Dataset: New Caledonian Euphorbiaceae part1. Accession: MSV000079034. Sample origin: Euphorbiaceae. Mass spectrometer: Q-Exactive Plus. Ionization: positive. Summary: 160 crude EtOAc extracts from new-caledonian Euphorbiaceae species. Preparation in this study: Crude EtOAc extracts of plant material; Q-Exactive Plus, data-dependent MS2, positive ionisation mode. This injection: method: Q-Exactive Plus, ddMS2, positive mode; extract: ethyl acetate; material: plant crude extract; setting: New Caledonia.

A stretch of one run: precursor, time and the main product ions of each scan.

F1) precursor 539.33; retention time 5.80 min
major [40-100%]: 188.0680	425.2408	426.2440
moderate [10-40%]: 189.0716	278.1722	539.3273
minor [0-10%]: 198.0517	259.1780	260.1624	279.1756	379.2354	380.2389	424.2524	427.2458

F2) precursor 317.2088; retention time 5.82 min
major [40-100%]: 317.2084
moderate [10-40%]: 60.0451
minor [0-10%]: 63.9104	81.0704	95.0858	109.1012	119.0856	254.0894	266.1837

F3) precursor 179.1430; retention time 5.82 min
major [40-100%]: 67.0548	79.0547	81.0704	91.0546	93.0703	95.0859	119.0857	179.1430
moderate [10-40%]: 55.0549	69.0704	81.0340	83.0496	83.0860	97.0652	105.0701	107.0858	109.1015	111.0807	113.0962	133.1012	135.1168	161.1324
minor [0-10%]: 55.0185	57.0342	68.0582	82.0736	85.0654	95.0495	96.0891	96.9379	97.1015	99.0806	109.0650	121.1013	123.0806	155.9746

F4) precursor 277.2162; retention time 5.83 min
major [40-100%]: 71.0861	79.0547	81.0704	93.0703	95.0859	107.0858	121.1014	135.1169
moderate [10-40%]: 55.0549	67.0549	69.0705	83.0860	91.0546	99.0808	105.0702	109.1015	119.0857	133.1012	147.1169	149.1325	151.1116	161.1324	179.1432	277.2164
minor [0-10%]: 83.0499	94.0736	95.0495	97.0651	97.1016	131.0858	136.1202	137.0962	145.1007	163.1115	163.1478	221.1533

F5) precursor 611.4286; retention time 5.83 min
major [40-100%]: 317.2089	335.2066
moderate [10-40%]: 318.2131	336.2090	353.2170
minor [0-10%]: 67.0547	69.0707	81.0708	290.0178	418.8970

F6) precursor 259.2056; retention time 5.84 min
major [40-100%]: 105.0701	189.1273	259.2056
moderate [10-40%]: 55.0549	69.0705	81.0704	83.0860	91.0546	95.0859	117.0700	119.0857	121.0648	129.0699	131.0854	133.0648	133.1012	143.0855	145.1010	147.1167	157.1011	159.1167	161.1323	171.1166	173.1324	185.1324	190.1306	199.1479	241.1949
minor [0-10%]: 67.0548	71.0862	79.0547	93.0702	99.0807	107.0858	121.1012	147.0804

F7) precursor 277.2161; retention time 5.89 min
major [40-100%]: 79.0547	81.0704	93.0703	95.0859	107.0858	121.1013	135.1168
moderate [10-40%]: 55.0549	67.0548	69.0705	71.0861	83.0860	91.0546	105.0701	109.1013	119.0857	133.1013	147.1167	149.1324	161.1321	163.1479	235.1691	277.2161
minor [0-10%]: 57.0704	83.0494	94.0734	97.0651	97.1018	99.0809	123.1169	131.0854	145.1013	151.1119	171.1164	179.1429	185.1321

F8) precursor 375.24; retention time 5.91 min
major [40-100%]: 165.0546	166.0579
moderate [10-40%]: 167.0595
minor [0-10%]: 93.0702	95.0859	107.0857	121.1013	122.1046	135.1168	136.1201	163.0388	164.0423	191.1797	192.1828	193.0861	194.0890	220.1054

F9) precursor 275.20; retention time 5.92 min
major [40-100%]: 191.1428
moderate [10-40%]: 111.0806	135.0803	171.1168	192.1460
minor [0-10%]: 69.0704	71.0497	81.0703	85.0652	93.0702	95.0859	105.0701	107.0857	109.0649	109.1013	113.0964	119.0856	121.1013	123.0804	123.1168	131.0856	133.1011	135.1169	145.1010	147.1166	149.0957	159.1168	163.1113	173.1324	175.1481	181.1222	199.1480	215.1789	217.1585	257.1889	275.2005

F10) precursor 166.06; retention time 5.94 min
major [40-100%]: 115.9642	163.0388
moderate [10-40%]: 116.9721	133.9745	142.9665	164.0421	166.0577
minor [0-10%]: 74.9380	79.0548	81.0703	83.0132	84.9461	84.9601	91.0545	95.0495	98.9615	102.9483	102.9564	107.0494	107.0856	109.0650	119.0489	120.0807	121.1013	125.9640	137.0596	147.0439	149.0233	156.9906

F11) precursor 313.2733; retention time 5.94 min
major [40-100%]: 57.0705	71.0861	85.1016
moderate [10-40%]: 57.0342	67.0548	69.0705	81.0703	83.0860	95.0858	97.1015	109.1013	313.2738
minor [0-10%]: 53.0029	55.0549	58.0739	64.0184	64.0221	72.0893	85.0651	86.1049	89.0601	93.0701	96.0893	97.0651	99.1170	103.0757	111.1170	117.0909	123.1169	135.1168	137.1324	257.2465

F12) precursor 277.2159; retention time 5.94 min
major [40-100%]: 67.0548	69.0705	79.0547	81.0340	81.0703	93.0703	95.0495	95.0859	107.0857	151.1116	277.2159
moderate [10-40%]: 55.0549	57.0705	71.0861	83.0496	83.0860	91.0546	97.1015	99.0808	105.0701	109.0650	109.1014	119.0857	121.1012	123.1168	125.0960	133.1011	135.1168	147.1166	149.1322	161.1323	165.1273
minor [0-10%]: 55.0185	131.0856	171.1169	179.1431
